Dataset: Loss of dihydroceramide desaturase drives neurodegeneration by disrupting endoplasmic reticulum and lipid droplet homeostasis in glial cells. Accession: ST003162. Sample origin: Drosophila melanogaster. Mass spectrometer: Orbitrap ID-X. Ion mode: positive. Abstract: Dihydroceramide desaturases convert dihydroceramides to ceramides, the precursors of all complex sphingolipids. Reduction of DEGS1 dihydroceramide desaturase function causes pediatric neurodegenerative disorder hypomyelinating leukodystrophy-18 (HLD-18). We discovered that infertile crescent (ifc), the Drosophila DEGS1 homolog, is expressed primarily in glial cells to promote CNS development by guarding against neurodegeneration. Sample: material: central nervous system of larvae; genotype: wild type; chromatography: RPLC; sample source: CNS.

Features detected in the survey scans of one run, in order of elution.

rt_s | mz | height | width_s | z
13 | 207.149 | 4.1e5 | 2 | -
13 | 205.134 | 4.0e5 | 2 | -
13 | 292.250 | 4.0e5 | 2 | -
13 | 233.165 | 4.0e5 | 2 | -
13 | 267.218 | 3.9e5 | 2 | -
13 | 258.197 | 3.8e5 | 2 | -
13 | 273.207 | 3.8e5 | 2 | -
13 | 321.265 | 3.5e5 | 2 | -
13 | 310.311 | 3.5e5 | 2 | -
13 | 247.192 | 3.4e5 | 2 | -
13 | 265.202 | 3.3e5 | 2 | -
13 | 293.234 | 3.2e5 | 2 | -
13 | 248.176 | 3.2e5 | 2 | -
13 | 230.165 | 3.1e5 | 2 | -
13 | 286.228 | 3.0e5 | 2 | -
13 | 238.191 | 2.8e5 | 2 | -
13 | 317.234 | 2.7e5 | 2 | -
13 | 219.185 | 2.7e5 | 2 | -
13 | 301.239 | 2.7e5 | 2 | -
13 | 290.259 | 2.7e5 | 2 | -
13 | 220.181 | 2.6e5 | 2 | -
13 | 291.218 | 2.6e5 | 2 | -
13 | 344.281 | 2.5e5 | 2 | -
13 | 278.223 | 2.5e5 | 2 | -
13 | 294.218 | 2.4e5 | 2 | -
13 | 263.187 | 2.4e5 | 2 | -
13 | 329.270 | 2.4e5 | 2 | -
13 | 346.297 | 2.4e5 | 2 | -
13 | 342.265 | 2.4e5 | 2 | -
13 | 237.171 | 2.3e5 | 2 | -
13 | 290.234 | 2.3e5 | 2 | -
13 | 266.186 | 2.2e5 | 2 | -
13 | 217.145 | 2.2e5 | 2 | -
13 | 357.301 | 2.1e5 | 2 | -
13 | 319.249 | 2.1e5 | 2 | -
13 | 220.145 | 2.0e5 | 2 | -
13 | 250.191 | 2.0e5 | 2 | -
13 | 289.202 | 1.9e5 | 2 | -
13 | 245.176 | 1.9e5 | 2 | -
13 | 320.281 | 1.8e5 | 2 | -
13 | 341.305 | 1.7e5 | 2 | -
13 | 225.160 | 1.7e5 | 2 | -
13 | 347.280 | 1.6e5 | 2 | -
13 | 246.196 | 1.6e5 | 2 | -
13 | 235.155 | 1.5e5 | 2 | -
13 | 314.234 | 1.4e5 | 2 | -
13 | 306.254 | 1.4e5 | 3 | -
13 | 246.160 | 1.3e5 | 3 | -
13 | 332.244 | 1.2e5 | 2 | -
13 | 233.176 | 1.2e5 | 2 | -
13 | 256.181 | 1.2e5 | 2 | -
13 | 215.154 | 1.1e5 | 2 | -
13 | 388.307 | 1.1e5 | 2 | -
13 | 218.129 | 1.1e5 | 2 | -
13 | 231.149 | 8.8e4 | 3 | -
14 | 616.463 | 2.7e5 | 2 | 1
14 | 332.331 | 2.6e5 | 3 | -
14 | 660.489 | 2.5e5 | 2 | 1
14 | 460.269 | 2.4e5 | 3 | -
14 | 704.518 | 2.3e5 | 3 | 1
14 | 572.437 | 2.3e5 | 2 | 1
14 | 848.515 | 2.2e5 | 2 | 1
14 | 528.411 | 2.1e5 | 2 | 1
14 | 748.542 | 2.1e5 | 2 | 1
14 | 804.489 | 1.9e5 | 2 | -
14 | 792.568 | 1.9e5 | 2 | 1
14 | 556.442 | 1.7e5 | 2 | -
14 | 512.416 | 1.7e5 | 2 | -
14 | 468.390 | 1.6e5 | 2 | -
14 | 496.421 | 1.5e5 | 2 | -
14 | 484.384 | 1.5e5 | 2 | -
14 | 892.542 | 1.5e5 | 2 | -
14 | 482.405 | 1.4e5 | 2 | -
14 | 452.395 | 1.3e5 | 3 | -
14 | 766.533 | 1.3e5 | 2 | -
14 | 836.594 | 1.2e5 | 3 | -
14 | 540.447 | 1.2e5 | 2 | -
14 | 600.468 | 1.2e5 | 2 | -
14 | 880.620 | 1.2e5 | 3 | -
14 | 614.484 | 1.1e5 | 2 | -
14 | 700.426 | 1.1e5 | 2 | -
14 | 788.479 | 1.1e5 | 2 | -
14 | 526.431 | 1.1e5 | 2 | -
14 | 760.463 | 1.1e5 | 2 | -
14 | 744.453 | 1.0e5 | 2 | -
14 | 924.646 | 9.6e4 | 2 | -
14 | 722.506 | 9.6e4 | 3 | -
14 | 644.494 | 9.1e4 | 2 | -
14 | 810.557 | 9.0e4 | 2 | -
14 | 656.400 | 9.0e4 | 3 | -
14 | 876.531 | 8.9e4 | 2 | -
14 | 590.427 | 8.7e4 | 2 | -
14 | 832.505 | 8.2e4 | 2 | -
14 | 658.510 | 8.1e4 | 2 | -
14 | 980.594 | 8.0e4 | 2 | -
14 | 570.458 | 7.8e4 | 3 | -
14 | 688.521 | 7.8e4 | 3 | -
14 | 612.374 | 7.7e4 | 2 | -
14 | 440.358 | 7.6e4 | 3 | -
14 | 678.479 | 7.4e4 | 2 | -
14 | 432.280 | 6.6e4 | 3 | -
14 | 920.558 | 5.8e4 | 3 | -
14 | 236.176 | 4.8e4 | 3 | -
15 | 786.600 | 3.9e5 | 2 | -
15 | 761.588 | 3.7e5 | 3 | 1
15 | 210.134 | 2.5e5 | 3 | -
15 | 304.300 | 1.6e5 | 3 | -
15 | 747.572 | 1.0e5 | 3 | -
15 | 688.491 | 9.9e4 | 2 | -
15 | 936.568 | 8.0e4 | 3 | 1
15 | 634.452 | 5.3e4 | 3 | -
15 | 418.881 | 3.3e5 | 2 | -
15 | 616.827 | 1.8e5 | 2 | -
15 | 754.538 | 1.5e5 | 2 | 1
15 | 638.809 | 1.1e5 | 2 | -
15 | 462.845 | 7.8e4 | 1 | -
15 | 814.773 | 7.3e4 | 2 | -
15 | 575.445 | 6.4e4 | 1 | -
15 | 488.358 | 5.0e4 | 3 | -
15 | 396.899 | 3.5e5 | 58 | -
15 | 594.845 | 2.8e5 | 55 | -
15 | 770.809 | 2.4e5 | 57 | -
15 | 581.811 | 1.9e5 | 2 | -
15 | 405.847 | 1.3e5 | 2 | -
15 | 792.791 | 1.2e5 | 5 | -
15 | 968.754 | 1.1e5 | 5 | -
15 | 1144.718 | 8.2e4 | 4 | -
15 | 808.756 | 5.3e4 | 8 | -
15 | 984.720 | 5.1e4 | 56 | -
16 | 748.827 | 3.1e5 | 58 | -
16 | 946.772 | 1.5e5 | 57 | -
16 | 1122.736 | 9.5e4 | 58 | -
16 | 1320.682 | 5.3e4 | 5 | -
16 | 1312.591 | 5.5e4 | 3 | 2
17 | 610.810 | 8.1e4 | 57 | -
19 | 969.848 | 7.6e4 | 57 | -
19 | 588.828 | 1.4e5 | 58 | -
19 | 947.867 | 1.3e5 | 57 | -
19 | 390.882 | 1.3e5 | 59 | -
19 | 771.903 | 1.1e5 | 57 | -
19 | 255.945 | 1.1e5 | 59 | -
20 | 293.129 | 2.1e5 | 4 | 1
20 | 397.993 | 1.4e5 | 57 | -
20 | 222.029 | 8.1e4 | 57 | -
20 | 794.979 | 4.9e4 | 50 | -
20 | 260.152 | 4.9e4 | 4 | -
20 | 573.957 | 9.4e4 | 57 | -
21 | 287.200 | 1.6e5 | 5 | 1
22 | 216.126 | 5.9e4 | 6 | -
25 | 1056.791 | 7.6e4 | 57 | -
28 | 742.811 | 7.7e4 | 58 | -
31 | 1254.736 | 6.4e4 | 57 | -
33 | 749.921 | 1.1e5 | 57 | -
43 | 1299.794 | 4.9e4 | 56 | -
46 | 1101.848 | 5.7e4 | 56 | 1
48 | 198.953 | 5.8e4 | 59 | -
49 | 726.845 | 3.8e5 | 58 | -
49 | 566.846 | 1.7e5 | 58 | -
49 | 1078.772 | 1.2e5 | 58 | -
49 | 786.774 | 7.7e4 | 58 | -
49 | 1123.830 | 8.6e4 | 57 | 1
51 | 528.899 | 2.6e5 | 58 | -
51 | 1276.718 | 6.6e4 | 57 | 1
51 | 374.917 | 3.8e5 | 59 | -
51 | 704.863 | 2.1e5 | 58 | -
51 | 902.809 | 1.8e5 | 57 | -
51 | 880.827 | 1.3e5 | 57 | -
51 | 925.885 | 9.2e4 | 56 | -
51 | 1145.812 | 6.9e4 | 57 | -
51 | 940.757 | 6.9e4 | 58 | -
58 | 962.739 | 5.9e4 | 57 | -
58 | 1321.776 | 4.8e4 | 57 | 1
63 | 1100.754 | 1.2e5 | 58 | -
63 | 764.792 | 1.0e5 | 58 | -
64 | 924.791 | 1.9e5 | 58 | -
69 | 1298.700 | 6.1e4 | 57 | -
72 | 784.053 | 1.2e5 | 4 | 1
73 | 653.147 | 9.7e4 | 4 | 1
73 | 584.089 | 7.4e4 | 5 | -
73 | 960.016 | 6.1e4 | 3 | 1
73 | 630.071 | 6.0e4 | 4 | 1
73 | 981.998 | 5.3e4 | 3 | -
73 | 387.720 | 3.1e5 | 4 | 2
73 | 806.035 | 6.7e4 | 3 | 1
73 | 820.419 | 6.0e4 | 4 | 1
73 | 405.009 | 1.3e5 | 5 | 1
73 | 1016.044 | 8.7e4 | 3 | 1
73 | 774.432 | 8.6e4 | 4 | 1
73 | 410.713 | 8.2e4 | 3 | 2
73 | 666.132 | 6.5e4 | 4 | 1
73 | 862.062 | 5.9e4 | 3 | 1
73 | 1038.026 | 5.1e4 | 3 | 1
73 | 1192.007 | 4.9e4 | 2 | -
74 | 529.309 | 2.0e5 | 5 | 2
74 | 385.342 | 2.9e5 | 4 | 1
74 | 265.196 | 2.3e5 | 4 | 2
74 | 315.204 | 1.9e5 | 4 | 2
74 | 840.080 | 1.8e5 | 3 | 1
74 | 712.417 | 7.4e4 | 4 | 2
74 | 397.306 | 6.0e4 | 4 | 1
